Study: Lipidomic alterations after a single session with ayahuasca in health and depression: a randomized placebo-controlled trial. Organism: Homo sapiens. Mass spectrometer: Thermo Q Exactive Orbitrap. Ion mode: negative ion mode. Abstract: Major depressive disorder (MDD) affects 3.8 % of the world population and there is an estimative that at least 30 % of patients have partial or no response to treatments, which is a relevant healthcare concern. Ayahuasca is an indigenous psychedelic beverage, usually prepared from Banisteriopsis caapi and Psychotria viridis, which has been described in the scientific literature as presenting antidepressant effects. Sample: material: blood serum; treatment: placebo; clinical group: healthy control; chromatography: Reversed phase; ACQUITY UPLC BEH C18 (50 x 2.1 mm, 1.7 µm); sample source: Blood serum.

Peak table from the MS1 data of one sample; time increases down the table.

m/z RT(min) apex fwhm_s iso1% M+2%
403.2699 11.81 3.4e5 71 - -
313.1750 11.81 2.7e5 34 - -
491.2860 11.81 2.6e5 15 - -
408.1898 11.83 3.4e5 109 - -
295.0952 11.83 2.9e5 6 - -
397.2237 11.83 2.8e5 10 - -
208.0156 11.83 2.4e5 29 - -
371.2440 11.83 2.4e5 7 - -
369.1278 11.84 3.3e5 44 - -
369.1914 11.84 2.9e5 18 - -
313.2749 11.84 2.8e5 19 - -
358.9621 11.84 2.4e5 5 - -
213.0769 11.84 2.2e5 14 - -
325.1423 11.84 2.0e5 6 - -
311.1592 11.84 1.9e5 8 - -
433.2081 11.85 4.4e5 49 - -
343.2124 11.85 3.9e5 97 - -
192.1394 11.85 3.8e5 82 - -
269.1760 11.85 3.6e5 88 - -
255.1604 11.85 3.1e5 103 - -
125.0972 11.85 2.8e5 76 - -
483.1733 11.85 2.5e5 9 - -
432.9509 11.85 2.1e5 5 - -
353.1993 11.85 2.0e5 7 - -
215.1289 11.86 4.4e5 75 - -
319.1763 11.86 4.2e5 66 - -
621.0010 11.86 3.0e5 40 - -
561.3268 11.86 2.9e5 87 - -
485.3090 11.86 2.8e5 33 - -
291.1453 11.86 2.4e5 6 - -
509.4211 11.86 2.2e5 4 - -
452.2142 11.86 1.8e5 9 - -
391.1975 11.87 3.9e5 33 - -
503.2861 11.87 3.7e5 49 - -
487.2907 11.87 3.2e5 66 - -
211.0976 11.87 3.2e5 8 - -
383.3167 11.87 3.0e5 45 - -
467.3740 11.87 2.8e5 57 - -
151.0764 11.87 2.5e5 13 - -
165.0669 11.87 2.4e5 27 - -
385.1872 11.89 4.3e5 37 - -
213.1133 11.89 4.2e5 99 - -
155.1078 11.89 4.1e5 94 - -
158.1267 11.89 3.6e5 103 - -
475.1748 11.89 2.9e5 24 - -
459.2237 11.89 2.8e5 44 - -
470.2789 11.89 2.7e5 6 - -
380.1575 11.89 2.5e5 11 - -
371.2801 11.89 2.4e5 44 - -
415.2704 11.89 2.4e5 9 - -
355.2491 11.89 2.0e5 9 - -
491.2491 11.89 2.0e5 4 - -
211.1340 11.90 4.3e5 75 - -
216.9920 11.90 3.5e5 9 - -
241.1809 11.90 3.5e5 94 - -
297.1347 11.90 3.3e5 59 - -
169.0507 11.90 2.7e5 20 - -
321.1113 11.90 2.7e5 14 - -
464.0157 11.90 2.4e5 19 - -
159.1026 11.90 2.1e5 4 - -
507.4779 11.91 4.2e5 64 - -
271.1553 11.91 3.3e5 83 - -
127.0401 11.91 3.1e5 39 - -
818.5914 11.91 2.8e5 4 - -
389.2900 11.91 2.3e5 17 - -
421.2443 11.91 2.1e5 7 - -
447.2237 11.92 3.5e5 75 - -
355.1761 11.92 3.0e5 60 - -
424.3880 11.92 2.8e5 22 - -
203.0926 11.92 2.5e5 22 - -
394.2704 11.92 2.4e5 4 - -
306.0266 11.92 2.0e5 6 - -
341.2697 11.93 4.1e5 74 - -
668.6027 11.93 3.5e5 19 - -
357.2283 11.93 3.4e5 86 - -
425.3273 11.93 3.4e5 69 - -
327.2177 11.93 3.1e5 99 - -
670.5735 11.93 2.8e5 80 - -
397.1617 11.93 2.6e5 22 - -
383.2804 11.95 4.5e5 41 - -
459.3273 11.95 4.2e5 90 - -
399.2387 11.95 3.4e5 101 - -
385.2596 11.95 3.2e5 85 - -
320.1099 11.95 3.0e5 12 - -
537.4886 11.95 2.7e5 8 - -
323.1691 11.95 2.2e5 7 - -
325.2008 11.96 3.9e5 68 - -
447.2712 11.96 3.6e5 17 - -
341.1605 11.96 3.2e5 18 - -
257.2396 11.96 2.7e5 39 - -
409.4050 11.96 2.6e5 18 - -
377.1820 11.96 2.5e5 6 - -
282.2520 11.96 2.5e5 9 - -
187.0099 11.96 2.3e5 13 - -
371.2438 11.96 2.2e5 13 - -
285.2709 11.97 4.4e5 64 - -
433.2443 11.97 4.2e5 54 - -
241.0714 11.97 3.2e5 19 - -
137.0608 11.97 2.7e5 51 - -
315.2540 11.97 2.6e5 36 - -
365.2361 11.97 2.5e5 16 - -
279.1636 11.97 2.5e5 6 - -
401.2544 11.98 3.9e5 59 - -
319.1399 11.98 3.3e5 57 - -
217.0139 11.98 3.2e5 4 - -
197.0819 11.98 3.0e5 15 - -
255.0877 11.98 2.9e5 16 - -
551.4682 11.98 1.8e5 8 - -
465.9865 11.98 1.7e5 6 - -
429.2493 11.99 4.3e5 64 - -
283.1552 11.99 3.9e5 72 - -
256.2001 11.99 3.4e5 77 - -
419.2651 11.99 3.4e5 69 - -
257.1760 11.99 3.3e5 102 - -
231.1237 11.99 2.7e5 82 - -
369.2644 11.99 2.4e5 5 - -
392.1564 11.99 2.2e5 6 - -
229.1808 12.00 4.2e5 53 - -
287.1865 12.00 4.0e5 81 - -
450.1981 12.00 3.3e5 31 - -
153.0921 12.00 3.3e5 84 - -
141.0112 12.00 3.2e5 29 - -
359.2439 12.00 2.9e5 63 - -
457.9987 12.00 2.7e5 16 - -
233.1031 12.00 2.4e5 13 - -
117.9192 12.00 2.3e5 4 - -
126.9050 12.00 2.2e5 5 - -
173.1183 12.02 4.1e5 77 - -
355.2124 12.02 2.7e5 9 - -
135.0452 12.02 2.5e5 6 - -
149.0607 12.02 2.1e5 9 - -
303.1450 12.03 4.3e5 106 - -
178.1237 12.03 3.6e5 85 - -
367.2853 12.03 3.5e5 79 - -
501.3069 12.03 3.0e5 44 - -
302.9990 12.03 2.6e5 27 - -
295.0953 12.03 2.6e5 9 - -
515.2851 12.03 2.4e5 12 - -
413.2543 12.03 2.3e5 20 - -
427.3063 12.03 2.3e5 13 - -
212.1292 12.04 3.7e5 93 - -
338.2396 12.04 3.6e5 40 - -
531.2817 12.04 3.6e5 61 - -
355.2854 12.04 3.4e5 37 - -
471.2594 12.04 2.7e5 15 - -
545.3328 12.04 2.6e5 8 - -
387.2753 12.04 2.5e5 22 - -
591.5717 12.04 2.0e5 9 - -
373.2231 12.05 3.6e5 41 - -
173.0819 12.05 3.4e5 78 - -
409.3321 12.05 3.3e5 49 - -
269.1396 12.05 3.3e5 85 - -
253.1433 12.05 3.1e5 80 - -
343.2489 12.05 2.6e5 8 - -
515.3229 12.05 2.4e5 11 - -
381.1685 12.05 2.4e5 20 - -
427.2339 12.06 4.2e5 20 - -
394.1736 12.06 3.8e5 117 - -
311.2228 12.06 3.5e5 67 - -
216.9920 12.06 3.4e5 8 - -
495.4419 12.06 3.0e5 31 - -
467.2054 12.06 2.8e5 9 - -
494.2245 12.06 2.8e5 39 - -
341.3060 12.06 2.7e5 10 - -
227.0538 12.06 2.7e5 53 - -
514.3041 12.06 2.3e5 4 - -
373.1502 12.06 1.9e5 5 - -
405.2129 12.08 4.4e5 53 - -
245.1394 12.08 3.7e5 69 - -
270.2522 12.09 3.9e5 87 - -
491.2489 12.09 2.9e5 9 - -
216.9948 12.09 2.6e5 8 - -
352.2129 12.09 2.5e5 27 - -
533.2961 12.09 2.4e5 14 - -
395.3529 12.09 2.2e5 6 - -
267.2331 12.09 2.2e5 32 - -
117.0558 12.09 2.0e5 5 - -
419.2399 12.09 1.9e5 9 - -
379.1977 12.11 3.5e5 55 - -
217.0138 12.11 3.4e5 6 - -
377.9670 12.11 1.8e5 4 - -
197.9631 12.13 3.0e5 27 - -
141.0129 12.13 2.0e5 11 - -
306.0266 12.13 1.8e5 4 - -
187.1340 12.14 3.8e5 59 - -
457.2807 12.14 3.7e5 78 - -
453.3951 12.14 3.2e5 100 - -
296.0655 12.14 3.1e5 90 - -
475.2907 12.14 3.0e5 32 - -
195.1027 12.14 2.7e5 16 - -
214.1894 12.14 2.4e5 11 - -
317.0369 12.14 2.3e5 4 - -
358.9616 12.14 2.2e5 11 - -
413.2909 12.14 2.1e5 8 - -
313.1750 12.15 3.6e5 57 - -
305.1758 12.15 3.4e5 79 - -
369.1916 12.15 3.0e5 16 - -
469.1577 12.15 2.9e5 34 - -
201.1497 12.15 2.8e5 6 - -
325.1422 12.15 2.1e5 10 - -
